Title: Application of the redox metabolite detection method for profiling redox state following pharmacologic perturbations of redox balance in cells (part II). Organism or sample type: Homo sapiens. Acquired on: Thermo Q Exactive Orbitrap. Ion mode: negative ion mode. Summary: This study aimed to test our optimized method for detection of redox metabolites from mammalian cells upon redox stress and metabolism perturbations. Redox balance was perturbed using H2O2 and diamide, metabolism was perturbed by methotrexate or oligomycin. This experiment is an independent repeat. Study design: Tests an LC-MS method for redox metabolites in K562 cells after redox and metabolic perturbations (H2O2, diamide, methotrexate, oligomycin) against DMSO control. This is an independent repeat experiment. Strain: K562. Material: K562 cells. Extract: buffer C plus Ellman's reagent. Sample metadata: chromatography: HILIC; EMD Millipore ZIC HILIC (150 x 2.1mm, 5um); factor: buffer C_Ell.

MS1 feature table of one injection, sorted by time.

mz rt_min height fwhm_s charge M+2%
171.041 6.91 9.1e4 15 - -
154.088 6.91 8.4e4 72 - -
156.943 6.91 6.8e4 35 - -
85.030 6.94 6.9e5 11 - -
215.068 6.94 1.6e5 24 - -
157.087 6.94 1.1e5 115 - -
152.023 6.94 9.7e4 11 - -
167.058 6.94 7.2e4 100 - -
121.030 6.98 8.6e5 9 - -
304.068 6.98 2.1e5 13 1 -
325.042 6.98 7.6e4 10 - -
228.932 6.98 6.0e4 22 - -
194.991 7.02 1.8e5 39 - -
213.002 7.02 1.4e5 20 - -
96.978 7.02 6.5e4 39 - -
191.011 7.02 6.4e4 11 - -
131.036 7.02 6.3e4 22 - -
384.098 7.02 6.3e4 43 - -
405.030 7.04 1.3e5 12 - -
187.098 7.05 7.3e5 15 1 -
115.004 7.05 5.2e5 15 - -
173.057 7.05 1.9e5 13 - -
193.024 7.05 1.5e5 43 - -
122.968 7.05 1.1e5 46 - -
525.046 7.05 6.9e4 13 - -
387.019 7.07 8.9e4 23 1 -
343.029 7.07 6.4e4 14 - -
85.030 7.09 7.8e5 11 - -
152.981 7.09 9.5e4 41 - -
131.024 7.09 8.8e4 72 - -
348.980 7.09 6.5e4 7 - -
289.029 7.11 9.8e5 16 - -
355.002 7.13 1.8e5 14 - -
245.039 7.13 1.5e5 16 1 -
391.033 7.13 6.8e4 20 1 -
206.047 7.13 6.4e4 41 - -
130.023 7.16 5.1e5 76 - -
233.031 7.16 1.4e5 13 - -
290.033 7.16 1.3e5 16 - -
239.140 7.16 1.1e5 96 - -
294.994 7.16 8.1e4 32 - -
391.572 7.18 1.5e5 19 2 -
784.155 7.20 3.7e5 17 1 -
114.052 7.20 1.7e5 9 - -
115.053 7.20 8.8e4 11 - -
255.019 7.20 7.4e4 12 - -
369.008 7.20 7.4e4 35 - -
120.070 7.23 4.3e5 13 - -
235.122 7.23 2.3e5 105 - -
429.152 7.23 1.9e5 28 1 -
208.986 7.23 1.9e5 13 - -
411.142 7.23 7.3e4 18 - -
244.083 7.23 6.8e4 9 - -
288.073 7.23 6.0e4 6 - -
112.988 7.27 4.3e5 26 - -
187.109 7.27 1.1e5 13 - -
288.918 7.27 9.3e4 74 - -
157.051 7.27 7.9e4 30 - -
144.002 7.27 7.4e4 56 - -
259.119 7.27 6.6e4 10 - -
226.072 7.27 6.1e4 11 - -
286.054 7.29 2.3e5 15 2 -
573.117 7.31 4.4e5 14 1 14
338.026 7.31 6.8e4 24 - -
177.041 7.31 6.5e4 43 - -
176.028 7.31 6.2e4 26 - -
111.009 7.34 8.6e5 54 - -
85.030 7.34 7.5e5 24 - -
105.019 7.34 6.2e5 6 - -
275.041 7.34 2.9e5 13 1 -
365.037 7.34 2.8e5 68 - -
332.076 7.34 1.2e5 18 - -
265.057 7.34 1.1e5 13 - -
238.128 7.34 7.6e4 86 - -
406.109 7.34 7.2e4 13 - -
245.054 7.34 7.0e4 14 - -
229.959 7.36 2.6e5 17 - -
91.022 7.38 9.1e5 102 - -
99.009 7.38 8.0e5 39 1 -
354.084 7.38 6.6e5 11 1 1
171.030 7.38 4.2e5 17 - -
168.078 7.38 3.6e5 15 - -
286.920 7.38 1.9e5 83 - -
76.970 7.38 1.8e5 117 - -
185.969 7.38 1.7e5 15 - -
370.946 7.38 1.4e5 13 - -
235.171 7.38 1.1e5 101 - -
216.088 7.38 1.0e5 17 - -
320.076 7.38 9.4e4 11 - -
236.024 7.38 9.2e4 14 - -
392.061 7.38 8.5e4 14 1 -
399.098 7.38 8.3e4 10 - -
217.036 7.38 7.2e4 11 - -
176.020 7.38 7.1e4 28 - -
344.987 7.38 6.9e4 15 - -
218.023 7.38 6.9e4 17 - -
317.975 7.38 6.5e4 12 - -
342.095 7.38 6.4e4 11 - -
138.968 7.38 6.1e4 11 - -
372.095 7.40 4.6e5 12 1 -
351.075 7.40 4.2e5 11 1 -
350.078 7.40 7.9e4 12 - -
360.105 7.40 6.9e4 12 - -
190.094 7.41 1.0e6 15 - -
179.056 7.41 9.3e5 15 1 8
204.088 7.41 3.7e5 15 - -
186.087 7.41 3.2e5 17 - -
163.040 7.41 2.0e5 15 - -
215.020 7.41 1.5e5 15 - -
394.077 7.41 1.5e5 14 1 -
93.035 7.41 1.4e5 117 - -
338.046 7.41 1.3e5 12 1 -
189.077 7.41 1.3e5 17 - -
311.116 7.41 1.2e5 7 - -
384.051 7.41 1.0e5 63 - -
264.078 7.41 9.5e4 9 - -
355.053 7.41 9.3e4 28 1 -
189.091 7.41 7.9e4 11 - -
594.212 7.41 7.0e4 10 1 68
608.162 7.41 6.9e4 12 1 -
247.066 7.41 6.7e4 15 - -
421.117 7.41 6.6e4 11 - -
389.144 7.41 6.5e4 6 - -
427.087 7.41 6.3e4 16 - -
332.136 7.41 6.3e4 11 - -
300.040 7.41 6.1e4 38 - -
292.083 7.41 5.9e4 11 - -
265.074 7.43 4.4e5 9 1 -
371.110 7.43 6.2e4 13 - -
405.105 7.45 4.4e5 14 - -
376.066 7.45 2.7e5 18 - -
391.155 7.45 2.5e5 14 1 53
242.041 7.45 2.3e5 21 1 -
586.181 7.45 1.7e5 10 1 -
264.161 7.45 1.3e5 112 - -
308.013 7.45 9.2e4 21 - -
300.026 7.45 8.9e4 14 - -
293.052 7.45 8.2e4 12 - -
158.003 7.45 6.0e4 13 - -
179.035 7.45 6.0e4 13 - -
253.002 7.47 6.1e4 11 - -
219.032 7.49 5.7e5 11 1 -
279.036 7.49 2.1e5 11 - -
374.997 7.49 1.2e5 14 1 -
305.033 7.49 8.9e4 13 - -
212.076 7.49 8.3e4 20 - -
297.047 7.51 5.9e5 16 1 -
341.073 7.51 1.9e5 14 - -
149.046 7.52 9.7e5 15 1 -
218.036 7.52 1.1e5 11 - -
393.093 7.52 6.3e4 15 1 -
212.024 7.56 2.1e5 13 - -
135.045 7.56 9.2e4 43 - -
323.063 7.63 1.4e5 23 - -
156.943 7.63 6.4e4 24 - -
188.940 7.63 6.2e4 22 - -
228.099 7.63 6.2e4 13 - -
347.026 7.67 1.0e6 67 - -
166.054 7.67 9.2e5 43 - -
222.099 7.67 2.6e5 10 - -
151.996 7.67 7.3e4 13 - -
135.945 7.70 2.3e5 46 - -
233.031 7.70 1.3e5 17 - -
283.069 7.70 1.3e5 14 1 -
155.000 7.70 6.3e4 17 - -
259.005 7.74 6.1e5 12 1 4
113.024 7.74 3.9e5 9 - -
114.020 7.74 6.9e4 104 - -
383.048 7.78 6.6e5 78 - -
162.041 7.78 1.8e5 54 - -
348.030 7.78 1.5e5 60 - -
257.030 7.78 1.2e5 13 - -
293.069 7.78 9.4e4 13 - -
159.066 7.78 8.9e4 22 - -
213.002 7.78 7.6e4 35 - -
270.008 7.78 7.2e4 9 - -
185.155 7.78 6.7e4 98 - -
118.015 7.78 6.1e4 80 - -
227.079 7.78 5.9e4 11 - -
226.997 7.81 8.5e5 24 1 -
808.124 7.81 6.3e5 15 1 9
254.698 7.81 4.3e5 13 - -
383.115 7.81 2.7e5 12 1 -
379.070 7.81 2.7e5 22 1 -
830.104 7.81 8.8e4 17 - -
255.032 7.81 8.2e4 13 - -
196.029 7.81 8.0e4 22 - -
283.030 7.81 7.9e4 16 - -
353.157 7.81 7.8e4 10 - -
259.046 7.81 7.6e4 20 - -
114.028 7.81 7.3e4 17 - -
176.028 7.81 6.8e4 39 - -
360.131 7.81 6.0e4 11 - -
417.189 7.81 5.9e4 13 - -
403.556 7.83 8.4e5 14 2 -
353.073 7.83 3.3e5 15 1 -
173.093 7.85 7.2e5 13 1 -
366.110 7.85 6.2e5 14 - -
364.053 7.85 2.2e5 27 - -
132.030 7.85 2.2e5 15 - -
